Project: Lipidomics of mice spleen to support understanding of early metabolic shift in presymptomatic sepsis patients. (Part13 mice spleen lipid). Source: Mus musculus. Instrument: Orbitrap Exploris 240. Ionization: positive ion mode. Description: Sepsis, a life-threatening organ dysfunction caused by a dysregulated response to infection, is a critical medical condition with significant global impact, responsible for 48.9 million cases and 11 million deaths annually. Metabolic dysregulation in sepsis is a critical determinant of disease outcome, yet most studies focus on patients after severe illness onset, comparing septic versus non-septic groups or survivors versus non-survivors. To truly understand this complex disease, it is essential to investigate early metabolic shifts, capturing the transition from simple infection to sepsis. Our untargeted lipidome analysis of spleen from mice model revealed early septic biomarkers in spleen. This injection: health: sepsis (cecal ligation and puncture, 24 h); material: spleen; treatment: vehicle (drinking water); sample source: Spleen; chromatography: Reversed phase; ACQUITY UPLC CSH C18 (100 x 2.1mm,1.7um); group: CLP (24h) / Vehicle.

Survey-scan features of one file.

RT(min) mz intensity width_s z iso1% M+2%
14.44 1263.357 1.1e6 4 1 98 63
14.44 1262.356 8.4e5 5 - - -
14.44 528.411 3.0e5 12 - - -
14.44 639.660 2.4e5 17 - - -
14.44 758.222 2.3e5 18 - - -
14.44 600.468 2.2e5 67 - - -
14.44 818.263 2.1e5 4 - - -
14.45 1371.209 1.3e6 3 - - -
14.45 1409.409 1.1e6 4 - - -
14.45 1395.399 5.7e5 4 - - -
14.45 355.070 4.8e5 4 - - -
14.45 698.255 3.4e5 22 - - -
14.45 445.120 3.0e5 6 - - -
14.45 268.978 2.9e5 3 - - -
14.45 1100.214 2.8e5 7 - - -
14.45 1353.360 2.8e5 3 - - -
14.45 1099.359 2.4e5 3 - - -
14.45 1098.356 2.1e5 3 - - -
14.45 1422.394 2.1e5 3 - - -
14.45 331.248 1.9e5 11 - - -
14.45 1306.400 1.9e5 6 1 122 -
14.45 658.511 1.8e5 64 - - -
14.45 1309.400 1.8e5 5 - - -
14.46 1382.290 1.5e6 27 - - -
14.46 1369.166 1.5e6 3 1 104 83
14.46 1369.603 1.3e6 4 - - -
14.46 1389.308 1.1e6 4 1 131 -
14.46 1368.165 1.1e6 3 - - -
14.46 1371.601 1.0e6 4 - - -
14.46 1368.603 9.5e5 4 - - -
14.46 1478.241 6.6e5 20 1 70 54
14.46 1354.358 4.8e5 3 1 96 -
14.46 359.029 4.6e5 4 - - -
14.46 1334.344 4.5e5 4 1 130 -
14.46 299.062 4.3e5 5 - - -
14.46 1369.666 4.1e5 3 - - -
14.46 1440.461 3.9e5 3 1 58 -
14.46 1476.240 3.5e5 18 1 127 -
14.46 1371.663 3.4e5 3 2 255 -
14.46 759.567 3.4e5 5 - - -
14.46 239.149 3.2e5 10 - - -
14.46 558.422 2.8e5 7 - - -
14.46 424.363 2.6e5 21 - - -
14.46 1112.341 2.5e5 3 - - -
14.46 549.507 2.5e5 26 - - -
14.46 342.602 2.4e5 3 - - -
14.46 628.195 2.3e5 11 - - -
14.46 710.395 2.3e5 9 - - -
14.46 342.103 2.2e5 3 - - -
14.46 817.608 2.1e5 5 - - -
14.46 342.353 2.1e5 3 2 68 -
14.46 1469.451 2.0e5 4 - - -
14.46 745.547 1.8e5 7 - - -
14.46 470.369 1.8e5 89 - - -
14.47 1383.290 2.1e6 27 1 102 86
14.47 288.922 7.0e5 180 - - -
14.47 1371.557 5.3e5 4 - - -
14.47 1126.391 4.4e5 3 1 90 109
14.47 556.442 3.5e5 18 - - -
14.47 760.463 3.0e5 13 - - -
14.47 440.358 2.8e5 11 - - -
14.47 1333.345 2.6e5 4 - - -
14.47 473.377 2.3e5 7 - - -
14.47 344.228 2.3e5 17 - - -
14.48 829.716 2.7e5 5 - - -
14.48 533.280 2.5e5 12 - - -
14.48 1294.284 2.3e5 20 - - -
14.48 740.221 2.2e5 3 - - -
14.48 278.893 2.2e5 22 - - -
14.48 1297.283 2.0e5 15 - - -
14.48 327.201 1.9e5 39 - - -
14.48 936.567 1.9e5 30 - - -
14.49 1101.214 2.6e5 6 1 84 68
14.53 1040.245 3.7e5 4 1 97 85
14.54 1325.322 1.7e6 18 - - -
14.54 1235.364 2.8e5 3 1 97 72
14.54 1234.365 1.9e5 3 - - -
14.55 1323.323 2.0e6 18 - - -
14.55 592.676 1.0e6 4 1 48 -
14.55 1308.300 2.5e5 19 1 122 -
14.56 963.324 4.7e5 3 1 89 47
14.56 962.322 4.5e5 4 - - -
14.57 672.627 1.1e6 4 1 48 13
14.57 1327.321 5.9e5 9 1 53 26
14.57 1356.316 5.0e5 16 - - -
14.57 723.734 3.9e5 4 1 61 -
14.57 1295.285 3.0e5 14 1 120 -
14.57 1361.310 2.2e5 14 1 61 -
14.57 688.601 1.9e5 3 - - -
14.58 844.278 3.2e5 3 1 79 -
14.58 1431.378 1.9e5 3 - - -
14.59 890.319 2.0e6 4 1 77 65
14.59 1230.403 1.3e6 3 1 89 81
14.59 1357.318 7.8e5 7 - - -
14.59 1229.400 6.9e5 3 - - -
14.59 1189.550 3.3e5 3 - - -
14.59 624.629 3.0e5 4 1 59 -
14.59 731.593 2.2e5 3 - - -
14.59 269.226 2.1e5 4 - - -
14.59 1111.285 2.1e5 2 - - -
14.60 1216.399 9.9e5 3 1 106 101
14.60 1215.384 2.4e5 3 - - -
14.61 1131.335 4.2e5 4 1 88 69
14.61 832.279 3.6e5 3 - - -
14.61 700.626 3.3e5 4 1 44 -
14.61 833.279 3.2e5 3 - - -
14.61 569.434 3.2e5 15 - - -
14.61 834.277 2.9e5 3 1 64 -
14.61 1354.337 2.0e5 5 1 111 -
14.63 1204.314 1.4e6 4 1 116 -
14.63 1262.362 1.2e6 4 1 100 101
14.63 1260.377 4.8e5 3 1 100 -
14.63 1130.332 3.7e5 4 - - -
14.63 705.579 3.4e5 4 1 43 -
14.63 1248.338 2.2e5 5 1 101 95
14.63 676.624 2.1e5 3 - - -
14.64 681.580 2.2e5 3 - - -
14.65 1084.345 2.5e5 3 1 103 96
14.66 658.612 1.0e6 4 1 45 14
14.66 618.619 4.8e5 4 1 44 -
14.67 636.630 1.4e6 3 1 46 -
14.67 1057.276 9.8e5 4 1 84 59
14.67 1056.277 9.0e5 4 - - -
14.67 709.719 4.9e5 4 1 54 -
14.67 1408.362 2.8e5 4 1 110 105
14.68 1484.436 1.7e6 4 1 130 -
14.68 1443.166 8.5e5 3 1 109 84
14.68 1443.640 7.3e5 3 1 114 -
14.68 1483.427 6.7e5 4 - - -
14.68 1463.328 6.2e5 3 1 132 -
14.68 1442.166 5.6e5 3 - - -
14.68 1446.637 4.6e5 3 - - -
14.68 1444.096 3.4e5 3 - - -
14.68 1428.372 2.6e5 5 1 110 86
14.68 848.516 2.6e5 41 - - -
14.68 359.029 2.5e5 8 - - -
14.68 355.070 2.3e5 4 - - -
14.68 220.935 2.3e5 58 - - -
14.68 1457.418 2.0e5 3 1 94 70
14.68 811.101 1.9e5 7 2 51 -
14.69 846.695 6.3e5 5 1 55 28
14.69 1469.425 4.4e5 4 - - -
14.69 1412.372 3.2e5 9 - - -
14.69 1387.289 2.3e5 4 - - -
14.69 1407.364 2.0e5 3 - - -
14.70 1416.278 6.9e5 30 1 140 -
14.71 896.712 2.7e5 3 1 50 -
14.75 1358.313 6.9e5 18 1 84 61
14.75 1413.373 3.5e5 9 1 100 84
14.75 997.309 3.1e5 3 1 86 66
14.75 1200.410 3.1e5 4 1 114 110
14.75 996.310 3.0e5 4 - - -
14.75 872.709 2.7e5 10 - - -
14.75 1173.376 2.7e5 3 1 60 -
14.75 1172.373 2.0e5 3 - - -
14.75 1186.377 2.0e5 3 1 100 -
14.76 966.263 7.6e5 4 1 92 97
14.77 715.546 6.2e5 4 1 55 15
14.77 1472.336 4.4e5 7 1 116 -
14.77 846.292 4.4e5 4 - - -
14.77 847.293 3.8e5 3 1 84 40
14.77 712.645 1.8e5 4 - - -
14.78 684.650 1.8e6 3 1 42 11
14.78 607.566 1.6e6 4 1 46 11
14.78 670.634 1.1e6 3 1 53 -
14.78 341.305 1.1e6 4 1 26 -
14.78 698.665 6.2e5 4 1 53 -
14.78 625.577 5.8e5 3 1 42 -
14.78 1288.103 5.1e5 3 1 94 42
14.78 705.518 3.2e5 5 - - -
14.78 732.539 2.8e5 5 1 47 -
14.78 777.516 2.3e5 4 - - -
14.78 668.619 2.3e5 5 - - -
14.78 1426.445 2.2e5 4 1 57 37
14.78 1308.384 1.9e5 3 1 89 107
14.82 688.640 3.3e5 4 1 55 -
14.83 1210.291 1.1e6 5 1 53 -
14.83 952.773 1.8e5 3 1 77 -
14.85 1305.422 1.1e6 3 1 77 55
14.85 1368.182 8.9e5 4 1 123 -
14.85 1304.424 8.3e5 3 - - -
14.85 1303.418 5.2e5 3 - - -
14.85 1424.246 4.6e5 4 1 138 -
14.85 707.739 3.8e5 3 1 60 -
14.85 1161.182 3.7e5 3 1 68 51
14.85 1159.183 3.3e5 4 1 94 -
14.85 1295.285 2.5e5 5 - - -
14.85 908.791 2.4e5 5 1 64 -
14.85 1289.405 1.9e5 3 - - -
14.86 1459.232 2.1e6 11 1 114 93
14.86 1322.323 1.4e6 7 - - -
14.86 1458.231 1.4e6 11 - - -
14.86 1290.420 7.8e5 3 1 116 -
14.86 1327.320 6.1e5 6 - - -
14.86 634.650 5.6e5 4 1 50 -
14.86 802.389 3.9e5 3 - - -
14.86 1249.234 3.3e5 4 1 91 103
14.86 1283.327 2.8e5 6 1 101 -
14.86 1263.586 2.4e5 3 1 116 -
14.86 774.566 1.9e5 8 - - -
